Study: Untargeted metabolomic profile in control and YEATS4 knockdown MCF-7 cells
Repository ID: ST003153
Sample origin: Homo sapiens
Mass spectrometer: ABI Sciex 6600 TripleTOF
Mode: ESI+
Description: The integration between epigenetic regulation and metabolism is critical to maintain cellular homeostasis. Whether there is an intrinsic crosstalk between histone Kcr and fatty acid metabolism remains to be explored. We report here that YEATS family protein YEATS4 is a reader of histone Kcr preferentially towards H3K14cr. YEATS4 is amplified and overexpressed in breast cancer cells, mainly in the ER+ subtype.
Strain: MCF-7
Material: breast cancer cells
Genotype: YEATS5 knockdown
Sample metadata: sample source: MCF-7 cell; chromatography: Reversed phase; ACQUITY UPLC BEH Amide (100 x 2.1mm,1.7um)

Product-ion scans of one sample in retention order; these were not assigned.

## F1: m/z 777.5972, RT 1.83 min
- TOP, over 70%: 704.5571
- HIGH, 30 to 70%: 184.0816

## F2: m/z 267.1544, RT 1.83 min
- TOP, over 70%: 239.1595, 122.0732
- HIGH, 30 to 70%: 209.1508, 167.1026, 123.0814, 98.9862, 81.0466
- MID, 10 to 30%: 105.1374, 102.0578, 100.0826, 92.9837, 88.0767, 67.0059, 40.9966

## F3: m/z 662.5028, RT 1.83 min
- TOP, over 70%: 521.4689
- HIGH, 30 to 70%: 184.0797
- LOW, up to 10%: 627.2632, 539.4880, 219.2180, 139.9354, 137.1333, 123.0846, 122.0732, 119.8659, 118.1351, 106.0327, 99.1064, 60.0066

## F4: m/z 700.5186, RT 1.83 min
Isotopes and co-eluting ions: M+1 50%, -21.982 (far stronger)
- TOP, over 70%: 700.5229
- HIGH, 30 to 70%: 184.0778
- MID, 10 to 30%: 641.4393, 517.4459
- LOW, up to 10%: 664.5264, 559.4972, 523.4895, 495.4599, 146.9828, 117.9335, 92.0079, 86.0977, 77.9653, 71.0715

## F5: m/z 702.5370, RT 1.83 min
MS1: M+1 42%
- TOP, over 70%: 184.0816
- HIGH, 30 to 70%: 702.5442
- LOW, up to 10%: 561.5135

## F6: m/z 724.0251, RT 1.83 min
- TOP, over 70%: 702.5367
- HIGH, 30 to 70%: 184.0759
- LOW, up to 10%: 724.0355, 665.4396, 596.9049, 561.5201, 541.4319, 476.3222, 451.3121, 288.8261, 117.0956, 87.0470, 86.0990, 41.9032

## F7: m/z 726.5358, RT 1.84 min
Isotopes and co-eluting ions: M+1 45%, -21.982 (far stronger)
- TOP, over 70%: 726.5373
- MID, 10 to 30%: 667.4568
- LOW, up to 10%: 543.4548, 521.4657, 184.0797, 146.9862, 86.1003

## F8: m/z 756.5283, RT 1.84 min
- TOP, over 70%: 184.0797
- MID, 10 to 30%: 726.5335
- LOW, up to 10%: 697.5021, 667.4641, 543.4613, 86.0990

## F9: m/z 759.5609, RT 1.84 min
- TOP, over 70%: 184.0797
- MID, 10 to 30%: 185.0840
- LOW, up to 10%: 756.5898, 86.0990

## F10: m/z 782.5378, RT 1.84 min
- TOP, over 70%: 759.6080, 184.0797
- MID, 10 to 30%: 262.0578
- LOW, up to 10%: 780.1498, 723.5289, 641.5318, 185.0859, 125.0035, 86.0977

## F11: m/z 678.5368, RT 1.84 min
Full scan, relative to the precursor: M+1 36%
- TOP, over 70%: 184.0815
- HIGH, 30 to 70%: 678.5399
- LOW, up to 10%: 86.0977

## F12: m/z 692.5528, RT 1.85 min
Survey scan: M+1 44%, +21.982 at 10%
- TOP, over 70%: 184.0796
- HIGH, 30 to 70%: 692.5556

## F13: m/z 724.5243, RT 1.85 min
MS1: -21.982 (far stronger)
- TOP, over 70%: 724.5270, 692.5519, 184.0815
- MID, 10 to 30%: 665.4394
- LOW, up to 10%: 597.4164, 583.4871, 551.5076, 541.4383, 478.3209, 477.3440, 476.3251, 450.3272, 146.9878, 86.0964

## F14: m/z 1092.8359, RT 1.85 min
- TOP, over 70%: 755.5770, 754.5807, 728.5309, 727.5413, 726.5484, 724.5383
- HIGH, 30 to 70%: 759.0848, 752.5707, 665.4539, 610.4228, 524.2870, 314.9000, 254.1421, 86.0977

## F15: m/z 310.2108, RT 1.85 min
- TOP, over 70%: 180.0727
- HIGH, 30 to 70%: 292.1987, 254.1511, 236.1415, 198.0860, 152.0762, 127.0751
- MID, 10 to 30%: 168.0759, 163.0489, 162.0598, 134.0632, 102.0890, 101.0720, 57.0745

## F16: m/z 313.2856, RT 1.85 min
- TOP, over 70%: 136.0673, 91.0572, 71.0845, 57.0714
- HIGH, 30 to 70%: 250.0875, 232.1138, 190.2124, 142.8917, 141.1332, 123.1204, 95.0892, 83.0874, 81.0719, 43.0545

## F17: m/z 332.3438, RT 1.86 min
- TOP, over 70%: 91.0572
- HIGH, 30 to 70%: 332.3456, 240.2757
- MID, 10 to 30%: 58.0684
- LOW, up to 10%: 284.3011, 258.9230, 186.8510, 129.0599, 123.0705, 122.0716, 110.9449, 108.0830, 105.0581, 71.0868

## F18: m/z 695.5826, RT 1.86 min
- TOP, over 70%: 184.0777
- HIGH, 30 to 70%: 185.0840
- MID, 10 to 30%: 405.7996, 391.3895, 332.3430, 240.2800, 186.0872, 132.8731, 91.0532
- LOW, up to 10%: 162.8875, 157.1015, 156.9641, 149.0378, 148.0444

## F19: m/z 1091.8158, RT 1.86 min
- TOP, over 70%: 808.6202
- HIGH, 30 to 70%: 184.0796
- LOW, up to 10%: 947.3646, 875.2557, 754.5729, 752.5591, 749.5434, 727.5374, 726.5181, 626.5276, 582.9203, 557.9788, 536.6158, 489.8574

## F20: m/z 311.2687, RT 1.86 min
- TOP, over 70%: 95.0852, 83.0887, 69.0716, 57.0725
- HIGH, 30 to 70%: 181.0775, 180.0691, 153.0850, 135.1199, 121.1078, 97.1076, 93.0746, 81.0719, 79.0574, 41.0416

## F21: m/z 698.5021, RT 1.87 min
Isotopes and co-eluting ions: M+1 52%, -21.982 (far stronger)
- TOP, over 70%: 698.5012
- HIGH, 30 to 70%: 184.0817
- MID, 10 to 30%: 639.4266, 515.4213
- LOW, up to 10%: 493.4382, 185.0726, 158.0419, 156.1448, 155.1804, 146.9897, 141.9962, 133.0872, 125.0083, 86.0990

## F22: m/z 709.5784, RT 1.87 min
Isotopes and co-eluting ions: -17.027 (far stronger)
- TOP, over 70%: 709.5837, 184.0798
- HIGH, 30 to 70%: 185.0822
- MID, 10 to 30%: 186.0816
- LOW, up to 10%: 698.5049, 692.5118, 639.4301, 450.3246, 442.1133, 312.0239, 187.0894, 185.2180, 125.0020, 86.1003

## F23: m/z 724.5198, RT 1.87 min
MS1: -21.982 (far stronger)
- TOP, over 70%: 724.5276
- MID, 10 to 30%: 709.5912, 665.4399, 184.0760
- LOW, up to 10%: 541.4518, 476.3409, 451.3242, 450.3127, 388.1852, 361.3021, 354.1335, 186.0873, 146.9897, 86.0977

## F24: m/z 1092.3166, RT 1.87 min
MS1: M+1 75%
- TOP, over 70%: 726.5263, 724.5276
- HIGH, 30 to 70%: 754.5659, 727.5343, 665.4363
- MID, 10 to 30%: 821.3632, 755.5583, 753.5587, 752.5559, 661.3424, 597.6677, 541.4224, 238.1024, 128.9132

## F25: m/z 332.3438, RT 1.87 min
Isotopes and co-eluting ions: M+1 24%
- TOP, over 70%: 240.2781, 91.0573
- HIGH, 30 to 70%: 332.3458, 58.0673
- MID, 10 to 30%: 98.9904
- LOW, up to 10%: 193.7703, 170.0898, 154.9267, 149.9951, 145.0841, 105.0582, 85.1031, 74.0643, 57.0778

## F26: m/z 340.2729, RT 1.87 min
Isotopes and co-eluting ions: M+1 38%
- TOP, over 70%: 340.2760, 322.2549, 227.1774, 209.1672
- HIGH, 30 to 70%: 332.3484, 135.1215, 114.0949, 113.1078, 96.0813, 71.0857
- MID, 10 to 30%: 91.0546, 87.0484, 83.0913, 69.0740

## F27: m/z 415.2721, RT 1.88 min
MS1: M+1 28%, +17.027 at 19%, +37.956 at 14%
- TOP, over 70%: 169.1034, 134.0845, 86.0990
- HIGH, 30 to 70%: 247.1781, 185.1415, 141.1100, 70.0657
- MID, 10 to 30%: 199.1101, 184.8337, 183.2170, 182.0281, 136.0330, 76.8772, 46.9357

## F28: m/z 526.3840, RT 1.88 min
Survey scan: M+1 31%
- TOP, over 70%: 188.0807
- HIGH, 30 to 70%: 327.2161, 205.1058, 159.1002, 86.0977
- MID, 10 to 30%: 289.9667, 262.1353, 245.1496, 171.0774, 169.1034, 165.9601, 144.9758, 103.0441, 82.0174

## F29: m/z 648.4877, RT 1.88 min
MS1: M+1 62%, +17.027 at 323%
- TOP, over 70%: 184.0817
- MID, 10 to 30%: 648.4885, 631.3708, 507.4566, 333.0380, 86.1003
- LOW, up to 10%: 371.3511, 227.8494, 221.1325, 183.1676, 137.0594, 133.0953, 107.0889, 93.8817

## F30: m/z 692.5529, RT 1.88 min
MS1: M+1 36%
- TOP, over 70%: 184.0817
- HIGH, 30 to 70%: 692.5562
- LOW, up to 10%: 690.5347, 549.5099, 125.0052, 86.0977

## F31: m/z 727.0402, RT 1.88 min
- TOP, over 70%: 692.5562, 184.0798
- MID, 10 to 30%: 668.4669, 667.4535, 543.4615, 146.9862
- LOW, up to 10%: 690.4460, 551.5279, 544.4645, 522.4999, 521.4724, 186.0854, 125.0020, 86.0977

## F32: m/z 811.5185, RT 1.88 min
- TOP, over 70%: 727.5305, 726.5414
- HIGH, 30 to 70%: 184.0798
- MID, 10 to 30%: 731.5694, 670.5760, 668.4742, 667.4680, 544.4908, 543.4714, 522.4806, 263.0690, 262.0625, 186.0892, 185.0803

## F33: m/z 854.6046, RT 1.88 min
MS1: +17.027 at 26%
- TOP, over 70%: 811.6450, 184.0779
- HIGH, 30 to 70%: 753.5471, 726.5566, 670.5906, 544.3564
- MID, 10 to 30%: 388.4012, 381.7439, 316.3009, 279.7793, 247.9742, 185.0841, 173.9032, 58.9682

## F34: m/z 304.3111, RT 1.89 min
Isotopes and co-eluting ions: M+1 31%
- TOP, over 70%: 91.0559
- HIGH, 30 to 70%: 304.3093, 212.2433, 58.0673
- LOW, up to 10%: 287.1447, 256.2795, 243.1095, 156.0692, 136.1165, 113.0688, 85.1082, 74.0655, 71.0869, 56.0525

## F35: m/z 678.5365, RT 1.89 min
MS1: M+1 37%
- TOP, over 70%: 184.0797
- HIGH, 30 to 70%: 678.5363

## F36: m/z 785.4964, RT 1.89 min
- TOP, over 70%: 678.5399, 184.0815
- LOW, up to 10%: 700.5042, 644.5501, 185.0820

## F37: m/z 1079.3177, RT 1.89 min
- TOP, over 70%: 785.6272
- MID, 10 to 30%: 754.5768, 753.5696, 752.5476, 738.8318, 728.5651, 727.5678, 726.5522, 704.5793, 700.5227, 677.9470, 644.5501, 354.0274, 184.0815

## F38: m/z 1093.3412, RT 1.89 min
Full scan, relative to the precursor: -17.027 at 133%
- TOP, over 70%: 754.5692, 726.5333, 700.5376
- HIGH, 30 to 70%: 755.5771, 753.5233, 728.5576, 727.5261, 707.8659, 704.5569, 701.5386, 678.5619, 588.8393, 217.1711
- MID, 10 to 30%: 303.9294

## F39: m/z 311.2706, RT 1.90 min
- TOP, over 70%: 97.1047, 81.0719, 69.0739, 67.0565, 57.0331
- HIGH, 30 to 70%: 134.1023, 123.1204, 121.1046, 109.1038, 107.0932, 83.0874, 79.0574, 72.0570, 55.0615

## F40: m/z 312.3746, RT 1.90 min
- TOP, over 70%: 312.3788
- MID, 10 to 30%: 60.0806
- LOW, up to 10%: 260.1049, 133.0822, 111.0841, 103.0768, 93.0732, 85.1056, 81.0731, 71.0869, 69.0657, 58.0759, 57.0756, 43.0545

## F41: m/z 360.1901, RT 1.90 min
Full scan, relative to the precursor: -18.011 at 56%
- TOP, over 70%: 312.3788
- HIGH, 30 to 70%: 300.1607, 85.0278
- MID, 10 to 30%: 272.0986, 270.1202, 256.1940, 239.2355, 219.1868, 199.1218, 183.0819, 154.1282, 127.1099, 121.1510, 116.0698

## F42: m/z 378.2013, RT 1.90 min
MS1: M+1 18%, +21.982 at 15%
- TOP, over 70%: 74.0619
- HIGH, 30 to 70%: 199.1119, 134.0844, 116.0728
- MID, 10 to 30%: 300.1753, 235.1427, 217.1235, 183.0857, 181.1039, 175.1135, 173.0997, 157.1032, 144.0701, 139.0871

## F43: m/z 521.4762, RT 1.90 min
- TOP, over 70%: 367.3346, 133.0919
- HIGH, 30 to 70%: 178.1261, 177.1184, 89.0620, 83.0861
- MID, 10 to 30%: 132.0773, 131.0778, 123.1219, 109.1082, 95.0906, 92.9837, 85.0991, 55.0167

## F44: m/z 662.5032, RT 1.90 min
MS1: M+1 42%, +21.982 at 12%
- TOP, over 70%: 521.4784
- MID, 10 to 30%: 184.0835
- LOW, up to 10%: 280.2729, 268.2870, 248.7891, 237.2334, 221.2368, 211.2106, 154.0008, 152.8884, 95.0906, 89.0660, 81.0731, 44.0496

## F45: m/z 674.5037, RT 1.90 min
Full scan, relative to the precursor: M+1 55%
- TOP, over 70%: 184.0758
- HIGH, 30 to 70%: 521.4784
- LOW, up to 10%: 662.4953, 533.4854, 360.9680, 344.7807, 333.9411, 311.2596, 280.2823, 158.1177, 156.0516, 111.9449, 86.0977, 60.0806

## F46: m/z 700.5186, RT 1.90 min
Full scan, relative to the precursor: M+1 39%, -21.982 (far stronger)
- TOP, over 70%: 700.5190
- MID, 10 to 30%: 641.4355, 517.4425, 184.0739, 86.0964
- LOW, up to 10%: 698.3670, 697.6058, 674.5044, 559.5037, 533.4821, 495.4535, 472.3064, 146.9861, 71.0714

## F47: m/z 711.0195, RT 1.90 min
- TOP, over 70%: 700.5227
- HIGH, 30 to 70%: 641.4533
- MID, 10 to 30%: 711.0252, 517.4425
- LOW, up to 10%: 495.4691, 450.2944, 207.0039, 188.9489, 184.0873, 164.0104, 146.9861, 133.1568, 120.9685, 86.0951

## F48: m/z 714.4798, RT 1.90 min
- TOP, over 70%: 573.5122
- MID, 10 to 30%: 655.4532, 184.0835
- LOW, up to 10%: 711.5162, 701.4976, 671.4529, 571.7668, 531.4553, 460.3041, 241.9845, 237.1057, 146.9895, 95.0837, 58.9693

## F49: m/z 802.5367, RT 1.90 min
- TOP, over 70%: 784.6152, 573.5055, 184.0797
- HIGH, 30 to 70%: 714.5296
- MID, 10 to 30%: 766.4673, 743.4766, 509.4717, 405.2647, 339.7652, 319.1841, 208.8359, 196.9010, 186.0776, 86.0925

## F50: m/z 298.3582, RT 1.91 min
- TOP, over 70%: 136.0672
- HIGH, 30 to 70%: 298.3567
- LOW, up to 10%: 151.1193, 119.0364, 115.0425, 85.1030, 79.0549, 75.0289, 74.0969, 72.0844, 71.0762, 61.0134, 58.0683, 57.0703

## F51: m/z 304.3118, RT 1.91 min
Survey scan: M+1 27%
- TOP, over 70%: 91.0559
- HIGH, 30 to 70%: 304.3141, 212.2433, 58.0651
- MID, 10 to 30%: 136.0640
- LOW, up to 10%: 298.3615, 256.2704, 87.0732, 72.0833, 71.0880, 69.0739, 65.0441, 57.0713, 44.0366

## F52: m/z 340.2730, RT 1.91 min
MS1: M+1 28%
- TOP, over 70%: 340.2704
- HIGH, 30 to 70%: 322.2671, 304.3116, 212.2412, 209.1731, 114.0978, 96.0826
- MID, 10 to 30%: 227.1920, 226.2038, 113.1092, 91.0585, 69.0727, 57.0692
- LOW, up to 10%: 43.0563

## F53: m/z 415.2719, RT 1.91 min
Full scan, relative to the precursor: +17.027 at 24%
- TOP, over 70%: 169.1032
- HIGH, 30 to 70%: 70.0667
- MID, 10 to 30%: 300.2093, 282.1936, 247.1867, 229.1727, 141.1065, 134.0876, 116.0789, 86.1003
- LOW, up to 10%: 133.0092, 119.0916, 115.0214, 74.0594

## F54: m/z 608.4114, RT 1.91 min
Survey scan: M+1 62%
- TOP, over 70%: 591.3791, 177.1202, 89.0594
- HIGH, 30 to 70%: 133.0919
- MID, 10 to 30%: 467.3866, 397.2499, 221.1469, 219.1389, 184.0872, 169.1050, 131.0714, 87.0483, 70.0703, 45.0344

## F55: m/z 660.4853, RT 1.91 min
- TOP, over 70%: 519.4583, 184.0872
- MID, 10 to 30%: 591.3688
- LOW, up to 10%: 499.6540, 497.4104, 481.0787, 456.9752, 311.0215, 305.7082, 280.2634, 219.1201, 133.0919, 110.9168, 89.0620

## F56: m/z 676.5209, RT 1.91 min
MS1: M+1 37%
- TOP, over 70%: 184.0815
- HIGH, 30 to 70%: 676.5241
- LOW, up to 10%: 535.4963, 86.0990

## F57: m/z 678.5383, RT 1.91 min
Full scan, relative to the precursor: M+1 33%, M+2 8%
- TOP, over 70%: 184.0815
- HIGH, 30 to 70%: 678.5361

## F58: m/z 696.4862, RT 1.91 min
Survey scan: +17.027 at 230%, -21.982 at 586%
- TOP, over 70%: 678.5324, 184.0796
- LOW, up to 10%: 86.0990

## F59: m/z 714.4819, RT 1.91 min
- TOP, over 70%: 573.5154
- MID, 10 to 30%: 655.4601, 184.0758
- LOW, up to 10%: 696.4814, 531.4518, 240.9100, 213.1102, 162.9592, 146.9963, 114.1518, 111.9166, 89.0660, 86.0976, 63.9864

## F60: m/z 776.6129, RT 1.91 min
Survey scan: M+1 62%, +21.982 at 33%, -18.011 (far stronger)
- TOP, over 70%: 776.6049, 184.0777
- MID, 10 to 30%: 714.5144, 573.5020
- LOW, up to 10%: 758.5969, 655.4601, 392.2713, 186.0852, 185.0801, 177.1221, 133.0903, 125.0035, 104.1095, 86.1003
